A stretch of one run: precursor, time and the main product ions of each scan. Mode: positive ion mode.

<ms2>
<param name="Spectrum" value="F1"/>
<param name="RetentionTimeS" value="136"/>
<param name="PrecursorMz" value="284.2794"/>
<mz>96.0863 121.0993 125.0916 127.0896 177.1663 205.2068 219.2088 230.2142 242.1795 265.2659</mz>
<I>672 963 690 908 727 618 872 636 927 999</I>
</ms2>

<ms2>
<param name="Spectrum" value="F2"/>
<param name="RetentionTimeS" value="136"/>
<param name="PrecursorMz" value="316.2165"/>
<mz>116.0691 142.0308 149.0585 179.0364 203.1366 219.1294 256.2736 266.1680 269.0984 312.2202</mz>
<I>999 809 844 947 809 844 878 895 775 913</I>
</ms2>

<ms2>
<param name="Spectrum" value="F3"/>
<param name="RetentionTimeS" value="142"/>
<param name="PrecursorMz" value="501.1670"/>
<mz>84.9092 154.8210 171.1178 186.0897 342.9537 389.1201 391.1250 397.2856 449.0538 462.1338</mz>
<I>773 725 821 999 805 870 854 870 805 854</I>
</ms2>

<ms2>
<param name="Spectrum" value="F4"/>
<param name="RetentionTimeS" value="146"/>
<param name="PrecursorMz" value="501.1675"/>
<mz>150.0392 158.8989 193.0304 315.0255 440.2611 444.7115 445.1439 483.6866 488.6895 499.5330</mz>
<I>799 768 937 999 937 738 799 738 922 814</I>
</ms2>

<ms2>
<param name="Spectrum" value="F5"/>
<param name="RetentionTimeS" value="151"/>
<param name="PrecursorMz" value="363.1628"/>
<mz>120.0766 201.1193 218.8734 235.1053 251.0941 328.1819 329.1850 361.1204 361.1998 363.1639</mz>
<I>456 359 466 495 437 398 456 514 398 999</I>
</ms2>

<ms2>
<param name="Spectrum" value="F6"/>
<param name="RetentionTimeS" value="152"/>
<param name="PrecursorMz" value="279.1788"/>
<mz>107.0876 120.0834 132.0970 186.9927 220.0234 223.0390 231.1186 233.0652 238.9357 245.1564</mz>
<I>921 901 921 843 960 960 999 980 941 921</I>
</ms2>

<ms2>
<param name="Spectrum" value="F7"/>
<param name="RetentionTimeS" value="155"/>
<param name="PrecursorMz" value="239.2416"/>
<mz>120.0898 126.8701 135.1153 177.9731 179.0554 181.0798 192.1003 205.1161 206.2008 211.0736</mz>
<I>999 634 571 634 571 824 666 602 666 619</I>
</ms2>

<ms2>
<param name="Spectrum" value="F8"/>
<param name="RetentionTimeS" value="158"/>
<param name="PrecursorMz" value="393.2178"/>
<mz>151.0358 157.1329 194.9102 197.0836 205.0903 260.1468 295.1608 327.1478 373.1555 390.7285</mz>
<I>640 749 702 687 577 999 624 765 702 843</I>
</ms2>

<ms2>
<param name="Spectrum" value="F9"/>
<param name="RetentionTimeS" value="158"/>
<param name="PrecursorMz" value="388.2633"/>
<mz>138.1839 199.1876 207.1374 266.0383 326.1514 329.0932 359.6731 369.7186 371.2264 380.1974</mz>
<I>458 514 495 467 514 458 448 541 999 514</I>
</ms2>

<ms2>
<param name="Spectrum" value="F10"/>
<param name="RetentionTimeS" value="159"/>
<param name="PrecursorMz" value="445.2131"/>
<mz>144.0565 165.9298 183.1206 187.1108 262.1213 265.1415 266.1541 283.1733 416.6859 428.8768</mz>
<I>267 267 329 360 335 999 484 335 385 329</I>
</ms2>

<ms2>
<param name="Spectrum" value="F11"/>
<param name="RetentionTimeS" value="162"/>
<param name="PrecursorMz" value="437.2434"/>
<mz>119.0450 150.0517 180.9909 181.0502 198.8479 320.0304 335.0391 362.4150 431.8543 435.5267</mz>
<I>727 763 690 708 727 836 745 763 781 999</I>
</ms2>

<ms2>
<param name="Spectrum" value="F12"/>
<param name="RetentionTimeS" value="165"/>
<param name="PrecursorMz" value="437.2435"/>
<mz>130.0575 155.0864 244.1289 261.1012 315.0898 337.0348 416.1950 418.2074 430.3213 432.4209</mz>
<I>670 697 657 933 670 697 697 697 644 999</I>
</ms2>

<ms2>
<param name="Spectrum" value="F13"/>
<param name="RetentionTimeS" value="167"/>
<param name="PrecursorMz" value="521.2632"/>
<mz>107.0485 120.0483 161.0978 192.1553 432.5289 491.5593 498.4672 517.7036 519.2853 519.7298</mz>
<I>716 756 797 756 743 770 797 999 891 783</I>
</ms2>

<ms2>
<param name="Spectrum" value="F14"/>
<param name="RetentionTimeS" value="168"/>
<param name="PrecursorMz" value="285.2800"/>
<mz>151.8221 193.0807 198.0321 237.1269 243.2321 247.2393 254.2642 268.1104 268.2668 283.1538</mz>
<I>399 523 466 562 999 381 390 514 514 399</I>
</ms2>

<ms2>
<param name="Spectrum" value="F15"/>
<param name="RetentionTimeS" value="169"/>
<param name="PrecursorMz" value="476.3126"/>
<mz>197.2206 201.1250 229.0776 299.8021 415.2455 441.2650 450.4476 459.2851 467.4597 468.2001</mz>
<I>375 392 357 455 366 392 401 999 571 508</I>
</ms2>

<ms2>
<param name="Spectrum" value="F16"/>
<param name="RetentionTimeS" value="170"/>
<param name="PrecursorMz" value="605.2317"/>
<mz>112.1109 225.0974 238.0747 268.1134 339.6595 361.1617 527.2431 576.8896 577.1765 605.2230</mz>
<I>425 406 425 425 425 415 406 514 514 999</I>
</ms2>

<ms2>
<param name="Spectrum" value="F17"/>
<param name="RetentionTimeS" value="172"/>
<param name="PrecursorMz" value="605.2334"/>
<mz>229.0293 267.1562 339.2233 395.0242 500.2504 528.1592 569.7556 602.3054 603.4620 603.5842</mz>
<I>828 685 713 685 785 713 685 685 999 699</I>
</ms2>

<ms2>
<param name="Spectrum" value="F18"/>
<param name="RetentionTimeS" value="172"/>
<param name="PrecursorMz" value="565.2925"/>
<mz>171.1672 220.0645 267.1627 305.0074 315.1250 487.0112 537.2853 549.0953 563.2562 565.2862</mz>
<I>175 154 211 168 147 200 165 154 222 999</I>
</ms2>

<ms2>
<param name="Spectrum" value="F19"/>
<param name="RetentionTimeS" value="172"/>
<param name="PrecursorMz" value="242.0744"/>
<mz>105.0684 124.8670 149.1339 159.0649 181.0459 182.0504 207.1333 218.0643 240.0720 242.0745</mz>
<I>532 623 480 480 571 674 532 532 636 999</I>
</ms2>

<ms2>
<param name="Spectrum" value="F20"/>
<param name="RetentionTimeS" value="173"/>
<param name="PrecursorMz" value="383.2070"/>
<mz>119.0254 210.1952 257.1635 267.1302 360.1942 360.2509 362.1725 363.2490 381.1815 383.2094</mz>
<I>565 767 753 738 579 608 695 623 709 999</I>
</ms2>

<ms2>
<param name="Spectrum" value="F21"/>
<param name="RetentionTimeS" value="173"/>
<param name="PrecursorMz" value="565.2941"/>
<mz>307.1015 327.6662 488.8839 506.8647 546.3096 546.7656 558.4576 559.7565 560.3265 563.1572</mz>
<I>837 852 808 808 822 940 837 837 926 999</I>
</ms2>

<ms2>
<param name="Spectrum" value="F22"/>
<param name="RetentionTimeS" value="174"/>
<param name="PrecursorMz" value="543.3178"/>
<mz>142.9813 239.1477 252.0978 297.1404 319.1406 346.0309 451.0261 523.3110 525.9961 533.7525</mz>
<I>868 786 999 786 851 950 802 818 966 818</I>
</ms2>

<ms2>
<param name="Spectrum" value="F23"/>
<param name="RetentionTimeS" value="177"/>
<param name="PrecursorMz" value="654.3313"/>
<mz>204.9534 294.1597 337.0894 370.2239 542.2330 569.7841 604.6115 644.7959 651.8146 654.3294</mz>
<I>647 788 633 605 690 915 873 633 816 999</I>
</ms2>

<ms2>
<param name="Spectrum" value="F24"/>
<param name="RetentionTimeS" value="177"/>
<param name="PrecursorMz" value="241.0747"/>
<mz>125.0985 181.0453 184.0729 201.1846 205.1953 207.1391 223.2075 223.8154 239.0907 239.1237</mz>
<I>222 999 219 358 222 215 264 253 283 362</I>
</ms2>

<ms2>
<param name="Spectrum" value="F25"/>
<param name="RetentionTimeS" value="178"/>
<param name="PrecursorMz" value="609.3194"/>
<mz>291.1127 293.1572 352.2234 510.8970 517.2643 568.6210 596.7778 606.8456 606.9780 609.3113</mz>
<I>111 86 74 77 89 89 86 80 99 999</I>
</ms2>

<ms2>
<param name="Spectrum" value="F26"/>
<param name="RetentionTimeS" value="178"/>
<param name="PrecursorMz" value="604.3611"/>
<mz>99.0431 205.0960 242.0684 293.1776 416.2722 487.0905 508.2776 527.0378 587.3123 604.3549</mz>
<I>638 489 468 478 553 510 563 617 819 999</I>
</ms2>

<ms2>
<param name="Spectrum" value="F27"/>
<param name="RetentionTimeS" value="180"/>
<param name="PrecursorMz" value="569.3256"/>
<mz>263.1312 273.1756 283.1301 283.1560 488.2683 517.7487 526.5215 567.2501 567.2908 567.4635</mz>
<I>838 617 602 735 661 720 705 602 632 999</I>
</ms2>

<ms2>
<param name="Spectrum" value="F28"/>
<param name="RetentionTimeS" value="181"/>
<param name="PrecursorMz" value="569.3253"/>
<mz>184.0700 309.2101 413.6851 428.9594 455.2501 476.9698 553.4175 557.2213 562.2562 566.2168</mz>
<I>706 689 879 879 775 861 758 654 999 861</I>
</ms2>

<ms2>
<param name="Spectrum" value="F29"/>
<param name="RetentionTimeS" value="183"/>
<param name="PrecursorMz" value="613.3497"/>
<mz>342.2911 347.8850 393.1988 398.1991 555.0012 574.6976 605.2578 605.9698 610.0659 611.7631</mz>
<I>808 808 720 853 882 764 999 720 955 720</I>
</ms2>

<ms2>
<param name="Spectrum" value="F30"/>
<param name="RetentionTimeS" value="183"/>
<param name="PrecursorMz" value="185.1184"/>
<mz>99.8768 121.1082 141.9551 143.9970 146.0198 148.9250 156.1391 169.0859 174.8983 183.1030</mz>
<I>367 691 323 617 543 764 705 558 279 999</I>
</ms2>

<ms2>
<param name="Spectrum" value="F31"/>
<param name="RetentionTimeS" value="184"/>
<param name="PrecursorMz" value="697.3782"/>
<mz>133.0847 164.9242 360.1456 369.2099 473.5598 537.4886 549.0955 556.2355 588.3186 599.7765</mz>
<I>682 920 682 777 729 999 714 698 682 745</I>
</ms2>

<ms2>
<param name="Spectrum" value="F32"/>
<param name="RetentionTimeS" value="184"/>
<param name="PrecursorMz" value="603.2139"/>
<mz>159.0901 177.1163 250.9048 319.1053 353.1466 414.2199 473.4992 539.1279 577.0381 579.7713</mz>
<I>666 825 856 840 856 698 999 714 825 793</I>
</ms2>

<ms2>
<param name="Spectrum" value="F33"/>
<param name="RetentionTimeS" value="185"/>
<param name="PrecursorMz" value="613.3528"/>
<mz>168.1087 291.0107 489.4168 551.2428 559.2578 574.3017 583.6017 592.2595 611.2660 611.7778</mz>
<I>709 825 868 999 767 738 695 738 752 723</I>
</ms2>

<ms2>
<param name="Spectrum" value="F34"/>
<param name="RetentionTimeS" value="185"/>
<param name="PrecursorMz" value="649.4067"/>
<mz>164.0714 437.4726 514.0011 541.6030 559.7662 590.7589 613.0930 645.4532 646.8344 647.8218</mz>
<I>746 879 719 759 733 719 693 999 679 733</I>
</ms2>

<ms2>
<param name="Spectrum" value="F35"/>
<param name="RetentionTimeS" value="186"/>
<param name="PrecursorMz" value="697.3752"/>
<mz>110.0697 267.1558 351.1629 522.5643 541.6071 571.1432 660.7727 664.6974 689.5143 695.6846</mz>
<I>796 999 739 869 753 796 753 956 796 768</I>
</ms2>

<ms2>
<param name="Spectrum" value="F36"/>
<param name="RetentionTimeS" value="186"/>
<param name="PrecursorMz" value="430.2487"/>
<mz>115.0379 123.1183 159.0657 203.1025 216.1230 389.1871 393.2773 400.9878 413.7902 430.2423</mz>
<I>245 133 197 133 296 128 133 135 143 999</I>
</ms2>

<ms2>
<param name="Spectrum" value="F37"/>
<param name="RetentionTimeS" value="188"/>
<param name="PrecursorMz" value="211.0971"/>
<mz>127.0764 133.1031 149.9299 153.0902 167.0679 169.9564 173.1314 198.1358 209.1348 211.0932</mz>
<I>265 295 265 325 331 229 241 247 361 999</I>
</ms2>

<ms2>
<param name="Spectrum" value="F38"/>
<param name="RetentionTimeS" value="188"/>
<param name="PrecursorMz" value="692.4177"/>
<mz>141.0650 313.2978 485.0371 486.0897 496.1856 536.2760 552.2999 642.8422 675.3897 676.3862</mz>
<I>467 420 523 579 486 420 541 467 999 896</I>
</ms2>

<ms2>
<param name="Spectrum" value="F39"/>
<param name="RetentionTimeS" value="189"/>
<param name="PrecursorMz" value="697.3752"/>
<mz>267.1306 312.0661 533.1535 625.9390 626.2926 633.8514 684.8046 689.5211 693.5511 695.8331</mz>
<I>949 782 816 966 882 766 949 999 915 966</I>
</ms2>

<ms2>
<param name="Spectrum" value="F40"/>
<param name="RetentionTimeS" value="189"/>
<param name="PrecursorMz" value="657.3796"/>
<mz>184.0703 207.0219 289.1162 410.9579 467.1804 558.6044 629.2947 654.3555 655.2959 655.3417</mz>
<I>838 773 999 854 838 854 967 838 935 854</I>
</ms2>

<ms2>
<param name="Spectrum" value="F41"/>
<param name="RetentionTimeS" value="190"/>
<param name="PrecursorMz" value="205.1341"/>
<mz>93.0843 119.0864 129.0698 143.9970 144.9995 172.1011 178.1217 179.0659 180.1008 205.1302</mz>
<I>170 161 158 261 173 199 388 164 148 999</I>
</ms2>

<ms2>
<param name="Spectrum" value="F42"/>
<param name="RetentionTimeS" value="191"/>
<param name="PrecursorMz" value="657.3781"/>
<mz>225.0917 334.1691 340.1626 443.2115 493.1802 515.6724 529.7556 605.0575 618.0760 655.3317</mz>
<I>809 730 904 777 745 967 904 856 999 745</I>
</ms2>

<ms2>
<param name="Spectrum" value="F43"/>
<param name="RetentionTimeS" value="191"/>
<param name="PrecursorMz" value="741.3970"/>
<mz>198.0181 243.1194 428.6757 534.9493 597.5951 641.2082 668.7637 692.5291 738.3542 741.3890</mz>
<I>67 107 70 63 83 68 83 82 94 999</I>
</ms2>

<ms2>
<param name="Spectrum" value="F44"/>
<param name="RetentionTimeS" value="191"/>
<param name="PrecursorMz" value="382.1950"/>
<mz>103.0585 136.0747 213.1315 235.1115 274.1371 291.1468 309.9565 362.1765 371.6963 379.1661</mz>
<I>999 856 909 838 999 945 874 856 909 927</I>
</ms2>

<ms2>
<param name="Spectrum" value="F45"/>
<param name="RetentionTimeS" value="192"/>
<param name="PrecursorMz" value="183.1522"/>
<mz>95.1038 97.9666 100.0918 135.1223 139.9656 141.9553 155.0419 156.0647 156.1387 160.9672</mz>
<I>295 205 235 325 247 211 217 259 999 247</I>
</ms2>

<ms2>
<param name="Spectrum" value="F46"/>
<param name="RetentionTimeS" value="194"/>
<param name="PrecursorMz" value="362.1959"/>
<mz>132.0809 155.1012 199.0865 210.1115 263.1537 268.1885 286.1791 310.0887 317.1138 360.6741</mz>
<I>874 999 821 803 981 767 696 892 713 928</I>
</ms2>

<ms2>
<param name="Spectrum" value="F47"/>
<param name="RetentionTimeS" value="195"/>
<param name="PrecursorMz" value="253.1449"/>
<mz>81.0961 123.1161 181.0447 191.0614 193.0888 205.9576 211.0414 218.1876 219.2237 237.2248</mz>
<I>999 796 863 999 897 863 880 762 745 711</I>
</ms2>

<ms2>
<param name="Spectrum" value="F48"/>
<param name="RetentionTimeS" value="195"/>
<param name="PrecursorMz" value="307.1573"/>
<mz>99.0430 102.0566 184.0727 207.1475 222.1034 229.8130 263.0696 289.1360 305.1324 305.2506</mz>
<I>559 392 642 500 571 583 464 595 999 404</I>
</ms2>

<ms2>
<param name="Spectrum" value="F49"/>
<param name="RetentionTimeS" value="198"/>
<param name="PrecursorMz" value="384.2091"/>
<mz>120.0789 141.0201 197.0755 224.0688 245.1222 325.1856 327.2238 351.1749 382.2069 382.4210</mz>
<I>865 999 749 769 769 846 731 788 846 903</I>
</ms2>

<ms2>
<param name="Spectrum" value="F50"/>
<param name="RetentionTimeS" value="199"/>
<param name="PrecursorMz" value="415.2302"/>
<mz>211.1429 232.1060 274.1306 283.1303 371.1938 379.2049 388.2264 393.1004 405.4486 412.2740</mz>
<I>965 896 844 844 947 879 862 844 999 844</I>
</ms2>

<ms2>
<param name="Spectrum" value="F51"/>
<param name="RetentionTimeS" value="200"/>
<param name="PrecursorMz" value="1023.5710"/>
<mz>177.1031 341.1618 422.1650 437.0651 475.5154 649.0793 743.5986 790.8889 861.5959 995.3494</mz>
<I>999 584 569 538 661 676 815 569 615 600</I>
</ms2>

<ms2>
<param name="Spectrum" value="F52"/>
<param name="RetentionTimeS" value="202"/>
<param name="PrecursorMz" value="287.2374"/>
<mz>86.8978 155.1035 184.1673 185.1721 189.1623 225.1898 227.0064 269.1407 285.1427 285.2872</mz>
<I>133 162 999 483 125 166 155 144 177 170</I>
</ms2>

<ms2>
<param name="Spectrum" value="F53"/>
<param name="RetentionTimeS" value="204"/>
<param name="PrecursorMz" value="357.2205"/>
<mz>138.0644 184.1292 216.1138 221.7977 250.1482 313.2019 314.3195 316.0580 319.1972 355.2323</mz>
<I>380 478 317 310 999 380 295 366 324 295</I>
</ms2>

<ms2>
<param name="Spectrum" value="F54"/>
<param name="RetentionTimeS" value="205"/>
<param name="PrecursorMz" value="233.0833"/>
<mz>141.9550 143.9897 145.1024 151.0847 162.0103 182.9888 206.7581 208.9360 222.8782 231.1032</mz>
<I>538 576 654 999 942 845 769 673 826 519</I>
</ms2>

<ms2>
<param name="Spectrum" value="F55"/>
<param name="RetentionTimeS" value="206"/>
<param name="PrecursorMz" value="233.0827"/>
<mz>155.1112 157.0856 166.9597 176.9759 185.1139 193.9196 212.9222 215.1965 220.9128 231.0946</mz>
<I>999 615 768 634 826 557 980 884 788 750</I>
</ms2>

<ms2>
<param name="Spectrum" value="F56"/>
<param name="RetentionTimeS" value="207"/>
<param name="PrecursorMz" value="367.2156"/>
<mz>137.0632 143.1171 173.8969 180.0206 185.9408 247.1321 267.3222 309.1645 355.0567 365.1944</mz>
<I>725 774 999 999 725 742 693 887 758 984</I>
</ms2>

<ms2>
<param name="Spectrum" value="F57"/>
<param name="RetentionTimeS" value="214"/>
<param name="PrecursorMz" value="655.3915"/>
<mz>267.1823 339.9129 378.1821 520.9419 536.3171 602.3431 630.1081 644.3405 648.2729 653.3537</mz>
<I>861 895 947 895 930 982 999 895 999 999</I>
</ms2>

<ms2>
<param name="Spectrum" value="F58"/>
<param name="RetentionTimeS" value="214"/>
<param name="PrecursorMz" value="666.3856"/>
<mz>283.1435 365.9968 412.2778 517.8348 591.3203 612.3245 645.6860 663.9442 664.2211 664.3801</mz>
<I>802 787 759 914 787 816 816 802 999 787</I>
</ms2>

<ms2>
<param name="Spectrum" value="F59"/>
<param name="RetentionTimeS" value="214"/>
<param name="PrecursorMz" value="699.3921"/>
<mz>382.2260 396.2238 503.2376 629.7684 668.8251 674.9023 696.2852 697.1245 697.2139 697.8373</mz>
<I>674 662 662 638 722 650 782 698 999 650</I>
</ms2>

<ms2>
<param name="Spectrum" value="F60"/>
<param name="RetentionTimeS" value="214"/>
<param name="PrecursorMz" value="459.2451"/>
<mz>242.9176 305.1500 332.8604 377.1803 378.3253 382.1793 385.2202 387.1759 409.1639 457.2312</mz>
<I>770 999 917 705 688 786 786 721 721 868</I>
</ms2>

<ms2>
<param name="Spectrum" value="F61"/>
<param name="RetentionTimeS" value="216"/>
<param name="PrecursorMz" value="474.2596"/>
<mz>163.0838 305.2440 355.2369 370.0864 403.1275 435.1448 456.0196 471.5568 471.9133 472.2326</mz>
<I>521 521 532 630 641 554 684 532 999 890</I>
</ms2>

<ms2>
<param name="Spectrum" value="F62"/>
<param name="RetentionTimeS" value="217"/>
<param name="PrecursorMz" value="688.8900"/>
<mz>199.1428 239.1141 357.1940 378.8987 537.2950 595.5436 625.8092 644.6601 663.8419 688.8942</mz>
<I>999 981 856 856 928 892 964 874 856 874</I>
</ms2>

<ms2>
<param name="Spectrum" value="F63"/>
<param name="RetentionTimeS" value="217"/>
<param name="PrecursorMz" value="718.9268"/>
<mz>175.0405 181.0476 183.1479 263.0667 483.7886 587.6722 620.3195 678.6617 699.3864 717.3702</mz>
<I>883 854 709 767 782 999 738 898 738 709</I>
</ms2>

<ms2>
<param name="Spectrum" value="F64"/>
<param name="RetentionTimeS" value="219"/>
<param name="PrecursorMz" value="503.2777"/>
<mz>83.8944 243.1315 279.0888 419.0743 481.2591 490.2402 495.9253 500.6642 501.2701 501.5888</mz>
<I>365 317 311 335 407 335 455 317 700 999</I>
</ms2>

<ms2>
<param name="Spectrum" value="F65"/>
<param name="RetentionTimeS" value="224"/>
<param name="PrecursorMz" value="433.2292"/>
<mz>107.0503 150.0614 173.0533 197.1003 212.1183 307.1693 341.1650 346.7239 349.1795 384.1893</mz>
<I>470 568 460 548 460 999 548 500 460 470</I>
</ms2>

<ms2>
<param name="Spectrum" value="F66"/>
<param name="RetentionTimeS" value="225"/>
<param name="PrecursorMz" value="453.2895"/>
<mz>169.1098 191.1742 283.1701 306.1693 339.9185 396.0730 412.8759 450.2583 451.2394 451.2706</mz>
<I>508 386 377 403 430 412 543 386 683 999</I>
</ms2>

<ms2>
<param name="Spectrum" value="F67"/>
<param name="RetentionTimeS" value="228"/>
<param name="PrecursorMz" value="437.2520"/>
<mz>190.0095 194.1748 231.0883 252.1202 261.0177 383.2503 405.2403 434.2444 435.2279 437.2551</mz>
<I>490 519 490 481 500 443 443 519 452 999</I>
</ms2>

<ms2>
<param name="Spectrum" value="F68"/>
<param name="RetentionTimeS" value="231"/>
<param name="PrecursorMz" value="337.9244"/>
<mz>107.9646 135.0804 191.1632 291.1599 311.1907 320.1868 321.2704 329.0367 336.1910 337.9220</mz>
<I>883 557 787 768 999 787 538 826 768 883</I>
</ms2>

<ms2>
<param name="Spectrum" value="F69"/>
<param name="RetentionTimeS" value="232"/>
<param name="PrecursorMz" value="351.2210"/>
<mz>86.8737 122.0452 145.0497 199.9973 226.9466 293.1739 305.1949 327.1404 333.1834 349.2061</mz>
<I>894 929 911 823 701 806 806 701 894 999</I>
</ms2>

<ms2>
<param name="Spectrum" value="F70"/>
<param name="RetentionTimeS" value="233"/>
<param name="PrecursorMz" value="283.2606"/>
<mz>135.1151 135.9423 185.0894 217.1863 220.9865 224.2144 247.1668 267.0910 267.2016 281.1583</mz>
<I>672 999 590 688 720 557 590 639 688 737</I>
</ms2>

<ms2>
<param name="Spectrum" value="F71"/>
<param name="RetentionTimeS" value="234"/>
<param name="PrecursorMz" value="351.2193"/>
<mz>184.1347 229.7978 268.1197 278.0655 295.1981 305.0627 349.1525 349.1873 349.2166 351.2141</mz>
<I>158 158 167 195 158 173 331 220 266 999</I>
</ms2>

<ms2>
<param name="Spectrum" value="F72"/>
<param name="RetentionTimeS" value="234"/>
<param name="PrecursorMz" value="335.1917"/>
<mz>105.0683 127.1166 274.0872 298.1738 301.1782 305.1948 312.6669 314.1573 317.9753 333.1832</mz>
<I>999 722 584 630 707 784 692 569 753 738</I>
</ms2>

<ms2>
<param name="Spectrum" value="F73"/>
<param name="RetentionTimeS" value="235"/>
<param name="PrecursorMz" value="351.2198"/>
<mz>153.0973 288.0843 308.1155 311.0677 321.1596 333.2001 336.3697 343.8280 349.1587 349.2034</mz>
<I>430 423 407 392 415 407 353 353 715 999</I>
</ms2>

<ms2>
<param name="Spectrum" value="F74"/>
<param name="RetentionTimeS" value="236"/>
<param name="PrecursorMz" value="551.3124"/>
<mz>179.0656 189.0884 209.0423 235.1389 239.0306 262.8242 437.2516 531.2766 547.5242 551.3202</mz>
<I>356 372 356 347 491 364 347 449 474 999</I>
</ms2>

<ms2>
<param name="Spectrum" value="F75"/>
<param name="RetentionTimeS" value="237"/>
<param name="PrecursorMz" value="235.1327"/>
<mz>115.0550 139.0532 149.1363 181.1170 204.0909 215.0783 219.0057 223.1071 231.0910 235.1346</mz>
<I>398 342 342 351 472 620 481 361 389 999</I>
</ms2>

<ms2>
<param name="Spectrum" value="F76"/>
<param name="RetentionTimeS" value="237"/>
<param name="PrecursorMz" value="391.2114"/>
<mz>171.9338 175.8972 183.0992 211.1021 222.1241 240.1397 295.9374 389.0341 389.1624 389.2854</mz>
<I>999 718 624 765 609 734 827 983 609 656</I>
</ms2>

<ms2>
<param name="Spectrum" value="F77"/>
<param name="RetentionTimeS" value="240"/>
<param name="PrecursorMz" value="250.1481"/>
<mz>97.9902 102.0446 122.0343 162.0053 191.1083 205.1160 209.0886 213.0442 229.0655 248.1883</mz>
<I>882 516 916 566 999 616 782 649 616 866</I>
</ms2>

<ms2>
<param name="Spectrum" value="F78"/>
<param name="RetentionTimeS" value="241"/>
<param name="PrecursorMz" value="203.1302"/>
<mz>112.0835 139.0791 143.9970 157.1205 165.1311 178.1269 185.1166 188.0801</mz>
<I>413 537 281 215 339 223 999 256</I>
</ms2>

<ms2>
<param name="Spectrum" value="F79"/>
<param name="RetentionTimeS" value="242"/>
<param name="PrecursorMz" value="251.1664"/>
<mz>125.0919 151.1460 157.1106 166.0943 191.1057 194.1942 199.0810 212.0549 233.1473 249.1463</mz>
<I>920 920 939 939 959 879 859 979 999 879</I>
</ms2>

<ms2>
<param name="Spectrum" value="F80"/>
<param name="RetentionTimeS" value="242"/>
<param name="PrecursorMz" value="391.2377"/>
<mz>136.0492 167.0344 173.1000 214.1206 225.1634 249.1049 251.0500 262.1242 373.2235 375.2156</mz>
<I>999 478 531 468 627 563 436 457 914 436</I>
</ms2>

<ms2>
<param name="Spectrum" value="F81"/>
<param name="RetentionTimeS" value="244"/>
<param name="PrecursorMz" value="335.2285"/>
<mz>152.0036 165.0417 196.9692 221.1022 221.1910 278.1656 333.0603 333.1693 333.2137 335.2323</mz>
<I>864 779 728 762 728 999 728 779 880 830</I>
</ms2>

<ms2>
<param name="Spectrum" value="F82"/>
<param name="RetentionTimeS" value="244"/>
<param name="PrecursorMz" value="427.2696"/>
<mz>297.1236 324.1239 371.2973 395.1273 409.2366 412.9128 424.2874 425.2373 425.2821 427.2655</mz>
<I>392 473 392 464 401 401 473 999 384 928</I>
</ms2>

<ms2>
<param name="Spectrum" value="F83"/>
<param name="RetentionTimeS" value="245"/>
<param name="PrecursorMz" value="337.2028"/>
<mz>117.8732 127.0765 156.0746 160.0556 234.1970 277.1409 311.0543 316.8307 335.1852 337.1996</mz>
<I>344 422 439 413 456 370 422 353 655 999</I>
</ms2>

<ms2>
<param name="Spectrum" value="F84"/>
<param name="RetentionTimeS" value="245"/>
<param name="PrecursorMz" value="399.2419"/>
<mz>105.0665 133.0618 209.1004 226.9620 239.1234 257.1830 264.1559 397.1915 397.2272 399.2367</mz>
<I>206 212 206 190 301 251 262 201 246 999</I>
</ms2>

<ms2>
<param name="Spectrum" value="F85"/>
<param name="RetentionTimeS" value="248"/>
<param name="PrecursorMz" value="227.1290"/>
<mz>109.1030 137.1143 152.1360 157.0181 184.9865 187.0359 193.0888 209.1921 216.9429 225.2228</mz>
<I>783 683 766 799 816 716 816 699 716 999</I>
</ms2>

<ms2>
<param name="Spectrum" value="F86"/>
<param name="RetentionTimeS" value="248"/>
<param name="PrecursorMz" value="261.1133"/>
<mz>91.9547 162.0052 176.0133 203.0317 224.0535 225.1392 237.0991 243.2308 259.0723 261.1105</mz>
<I>67 206 193 229 193 175 282 399 197 999</I>
</ms2>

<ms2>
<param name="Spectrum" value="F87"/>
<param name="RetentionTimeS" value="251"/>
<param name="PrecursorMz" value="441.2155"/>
<mz>136.0562 137.0936 257.0073 279.0725 291.1298 340.2067 385.1150 419.8820 425.3032 434.4518</mz>
<I>775 827 947 741 689 724 741 706 775 999</I>
</ms2>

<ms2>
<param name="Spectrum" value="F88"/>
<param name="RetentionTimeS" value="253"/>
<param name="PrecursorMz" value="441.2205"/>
<mz>121.0949 209.1113 245.1184 261.2165 273.2343 305.1356 338.1276 345.2057 388.1627 421.2076</mz>
<I>932 977 799 777 999 799 999 954 732 777</I>
</ms2>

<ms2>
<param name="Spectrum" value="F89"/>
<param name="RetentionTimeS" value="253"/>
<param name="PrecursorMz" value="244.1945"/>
<mz>136.1046 167.1550 180.1752 192.1053 198.1829 199.1883 208.1681 210.1689 225.7635 226.1789</mz>
<I>150 166 141 208 157 157 215 135 147 999</I>
</ms2>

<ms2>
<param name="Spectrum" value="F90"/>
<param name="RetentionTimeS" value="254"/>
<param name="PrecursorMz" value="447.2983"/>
<mz>125.0205 157.0806 161.0567 235.1053 253.1481 286.1387 329.0008 414.2320 432.2390 447.2938</mz>
<I>462 446 272 363 281 371 347 297 363 999</I>
</ms2>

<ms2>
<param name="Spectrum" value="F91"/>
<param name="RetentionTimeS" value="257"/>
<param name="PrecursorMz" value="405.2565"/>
<mz>217.1404 245.1367 246.1422 255.0742 285.0626 326.1229 361.2152 369.2343 377.1536 387.2382</mz>
<I>638 630 407 400 461 492 392 707 453 999</I>
</ms2>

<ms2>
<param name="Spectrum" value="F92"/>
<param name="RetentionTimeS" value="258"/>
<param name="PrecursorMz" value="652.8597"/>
<mz>112.0857 337.2030 337.9133 338.0955 338.1760 338.9178 339.9154 340.9182 627.7477 651.2515</mz>
<I>267 513 999 267 256 331 513 299 283 320</I>
</ms2>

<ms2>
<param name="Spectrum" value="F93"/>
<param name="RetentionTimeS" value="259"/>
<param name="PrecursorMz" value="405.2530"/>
<mz>125.1007 126.1000 217.0808 227.1304 245.1367 267.1985 369.2227 387.2396 388.2704 403.2480</mz>
<I>519 408 376 400 583 368 599 999 512 456</I>
</ms2>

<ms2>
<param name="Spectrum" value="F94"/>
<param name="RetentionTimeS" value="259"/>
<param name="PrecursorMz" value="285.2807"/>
<mz>107.0828 117.0878 135.1152 171.0816 174.0570 230.1663 271.1988 273.0900 275.2717 283.1523</mz>
<I>626 626 494 494 461 472 494 538 494 999</I>
</ms2>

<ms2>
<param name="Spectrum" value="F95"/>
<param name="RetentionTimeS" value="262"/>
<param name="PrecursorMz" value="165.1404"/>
<mz>91.0200 107.0504 107.0813 111.1142 138.1263 147.1088 149.0148 152.9644 165.1384</mz>
<I>353 293 233 301 999 301 353 52 482</I>
</ms2>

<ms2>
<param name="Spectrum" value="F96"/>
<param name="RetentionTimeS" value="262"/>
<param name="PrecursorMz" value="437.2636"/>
<mz>106.0745 277.2133 306.1379 309.1646 311.1766 370.2314 417.2527 422.2380 435.2107 435.2774</mz>
<I>415 465 386 406 475 386 514 376 445 999</I>
</ms2>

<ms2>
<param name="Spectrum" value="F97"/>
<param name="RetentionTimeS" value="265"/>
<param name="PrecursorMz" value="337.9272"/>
<mz>115.0445 163.1093 188.9931 197.0783 230.1394 276.9025 279.1692 311.1246 312.1084 335.2071</mz>
<I>730 922 807 960 711 903 749 999 846 826</I>
</ms2>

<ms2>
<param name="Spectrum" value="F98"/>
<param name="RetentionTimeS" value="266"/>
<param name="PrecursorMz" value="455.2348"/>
<mz>117.8536 239.1240 246.1482 267.1140 304.8754 339.1170 361.0333 367.2163 414.2604 417.9021</mz>
<I>511 999 604 755 732 523 523 546 546 546</I>
</ms2>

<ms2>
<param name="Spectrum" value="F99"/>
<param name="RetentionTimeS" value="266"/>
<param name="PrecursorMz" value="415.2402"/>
<mz>209.9385 227.1147 228.1356 251.1602 301.7695 305.0874 334.2381 351.7416 387.7047 415.2350</mz>
<I>540 479 479 489 469 540 489 438 438 999</I>
</ms2>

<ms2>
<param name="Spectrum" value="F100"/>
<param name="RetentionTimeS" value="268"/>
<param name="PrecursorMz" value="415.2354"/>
<mz>127.0785 129.0923 213.8846 215.1468 255.1312 278.7030 297.1577 309.2278 367.1361 415.2380</mz>
<I>283 297 277 250 263 277 250 304 277 999</I>
</ms2>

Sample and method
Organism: Homo sapiens
Acquired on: maXis
Preparation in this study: Skin swabs extracted in 50% ethanol, analysed by LC-MS/MS on a Bruker maXis qTOF.
Material: facial skin swab
Time: day 4
Study: 3D molecular analysis of skin surface Time Course -man-Face. MS/MS Data
